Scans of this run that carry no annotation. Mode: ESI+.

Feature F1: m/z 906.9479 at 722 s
m/e | Relative
:--- | :---
227.060 | 999
363.105 | 528
635.184 | 510
771.222 | 362
703.203 | 329
431.120 | 266
567.163 | 229
159.038 | 225
499.141 | 190
904.001 | 163

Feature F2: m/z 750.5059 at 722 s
m/e | Relative
:--- | :---
709.721 | 999
711.724 | 727
710.728 | 595
712.727 | 321
693.674 | 107
227.063 | 88
694.690 | 56
495.793 | 54
713.733 | 53
655.633 | 42

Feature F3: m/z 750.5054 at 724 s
m/e | Relative
:--- | :---
709.722 | 999
711.723 | 573
710.725 | 483
712.724 | 237
713.736 | 64
693.683 | 41
694.693 | 29
227.061 | 24
159.036 | 23
695.690 | 21

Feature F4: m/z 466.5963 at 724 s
m/e | Relative
:--- | :---
227.058 | 999
427.258 | 945
159.045 | 892
233.151 | 767
337.092 | 749
397.428 | 749
464.744 | 731
464.701 | 713
146.183 | 678
445.025 | 678

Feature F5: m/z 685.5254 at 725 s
m/e | Relative
:--- | :---
227.059 | 999
431.124 | 348
380.105 | 215
448.120 | 212
295.074 | 199
682.756 | 190
379.089 | 157
683.762 | 152
214.766 | 146
599.100 | 146

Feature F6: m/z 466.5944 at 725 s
m/e | Relative
:--- | :---
227.059 | 999
164.988 | 978
244.054 | 874
363.096 | 832
159.041 | 770
275.153 | 770
256.179 | 749
308.341 | 729

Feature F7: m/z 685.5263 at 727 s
m/e | Relative
:--- | :---
227.061 | 999

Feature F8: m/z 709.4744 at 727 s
m/e | Relative
:--- | :---
495.504 | 999
551.592 | 600
663.772 | 590
664.778 | 302
496.510 | 246
607.683 | 229
665.783 | 187
439.415 | 184
552.598 | 164
440.423 | 134

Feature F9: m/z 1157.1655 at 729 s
m/e | Relative
:--- | :---
494.803 | 999
495.808 | 536
227.059 | 156
496.807 | 116
431.117 | 77
363.101 | 77
685.772 | 71
499.139 | 67
495.879 | 60
244.122 | 44

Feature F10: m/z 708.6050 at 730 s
m/e | Relative
:--- | :---
495.504 | 999
663.773 | 694
551.593 | 479
664.775 | 320
496.508 | 248
607.682 | 221
439.415 | 183
552.597 | 178
608.684 | 117
440.420 | 112

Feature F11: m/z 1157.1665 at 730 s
m/e | Relative
:--- | :---
494.804 | 999
495.808 | 414
227.063 | 124
496.807 | 120
159.040 | 78
499.145 | 75
497.815 | 60
685.771 | 29
363.102 | 27
295.072 | 25

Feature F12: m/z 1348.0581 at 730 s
m/e | Relative
:--- | :---
685.765 | 999
686.768 | 521
687.769 | 242
227.063 | 88
688.771 | 48
363.088 | 42
1286.738 | 42
499.144 | 39
771.209 | 39
1281.467 | 39

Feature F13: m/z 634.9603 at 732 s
m/e | Relative
:--- | :---
227.061 | 999
363.100 | 765
159.040 | 671
431.119 | 621
432.122 | 154
365.103 | 130
228.068 | 127
295.082 | 118
499.146 | 110
265.296 | 79

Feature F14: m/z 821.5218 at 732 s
m/e | Relative
:--- | :---
685.770 | 999
686.773 | 667
227.059 | 234
161.182 | 153
819.910 | 141
489.581 | 121
499.144 | 117
440.357 | 111
157.161 | 100
162.188 | 100

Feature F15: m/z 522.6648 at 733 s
m/e | Relative
:--- | :---
520.831 | 999
520.775 | 988
159.037 | 917
217.027 | 855
480.741 | 824
331.004 | 731
321.045 | 680
124.149 | 608
480.283 | 597
279.260 | 587

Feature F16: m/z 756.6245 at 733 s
m/e | Relative
:--- | :---
712.725 | 999
711.726 | 485
685.768 | 339
713.724 | 278
686.760 | 162
227.061 | 111
753.779 | 105
687.772 | 97
431.123 | 83
714.727 | 79

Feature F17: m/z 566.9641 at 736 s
m/e | Relative
:--- | :---
227.060 | 999
363.101 | 964
431.122 | 726
159.041 | 425
295.080 | 407
499.144 | 155
432.120 | 128
364.102 | 109
365.110 | 103
91.019 | 87

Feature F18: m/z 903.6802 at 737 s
m/e | Relative
:--- | :---
227.060 | 999
825.925 | 338
886.984 | 327
885.984 | 303
159.040 | 291
363.099 | 279
431.122 | 199
228.067 | 168
635.179 | 163
853.930 | 145

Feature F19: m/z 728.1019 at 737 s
m/e | Relative
:--- | :---
685.768 | 999
686.770 | 494
687.772 | 169
688.779 | 32

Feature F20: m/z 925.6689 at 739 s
m/e | Relative
:--- | :---
227.060 | 999
922.013 | 417
263.252 | 356
363.101 | 313
893.940 | 265
788.204 | 252
159.042 | 248
295.089 | 239
586.081 | 239
922.311 | 230

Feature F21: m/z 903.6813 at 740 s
m/e | Relative
:--- | :---
885.979 | 999
227.062 | 789
825.930 | 490
886.987 | 487
635.179 | 309
431.123 | 267
853.945 | 237
363.102 | 216
826.927 | 191
887.991 | 188

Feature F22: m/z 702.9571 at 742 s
m/e | Relative
:--- | :---
227.060 | 999
431.120 | 699
159.040 | 396
363.100 | 294
499.142 | 240
567.161 | 195
432.124 | 145
228.068 | 103
699.328 | 98
663.781 | 96

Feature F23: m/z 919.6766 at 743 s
m/e | Relative
:--- | :---
591.544 | 999
677.624 | 800
592.547 | 584
227.059 | 452
503.486 | 428
559.515 | 260
531.498 | 236
476.483 | 206
584.156 | 206
678.622 | 206

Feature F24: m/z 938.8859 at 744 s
m/e | Relative
:--- | :---
227.059 | 999
431.125 | 382
363.100 | 326
503.489 | 253
699.608 | 245
499.135 | 237
771.212 | 237
700.610 | 189
703.198 | 189
936.995 | 185

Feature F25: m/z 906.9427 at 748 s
m/e | Relative
:--- | :---
227.061 | 999
903.994 | 439
905.009 | 370
363.103 | 257
886.990 | 233
431.123 | 217
885.973 | 214
567.164 | 210
635.183 | 209
703.203 | 202

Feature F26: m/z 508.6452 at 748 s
m/e | Relative
:--- | :---
227.063 | 999
452.001 | 776
439.360 | 762
416.194 | 710
166.174 | 657
372.319 | 605
441.515 | 591
505.548 | 591
373.327 | 578
506.802 | 552

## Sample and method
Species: Cyanobacteria
MS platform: maXis
Preparation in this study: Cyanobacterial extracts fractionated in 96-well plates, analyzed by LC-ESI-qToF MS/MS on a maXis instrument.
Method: LC-ESI-qToF MS/MS, maXis
Dataset: Cyanobacteria
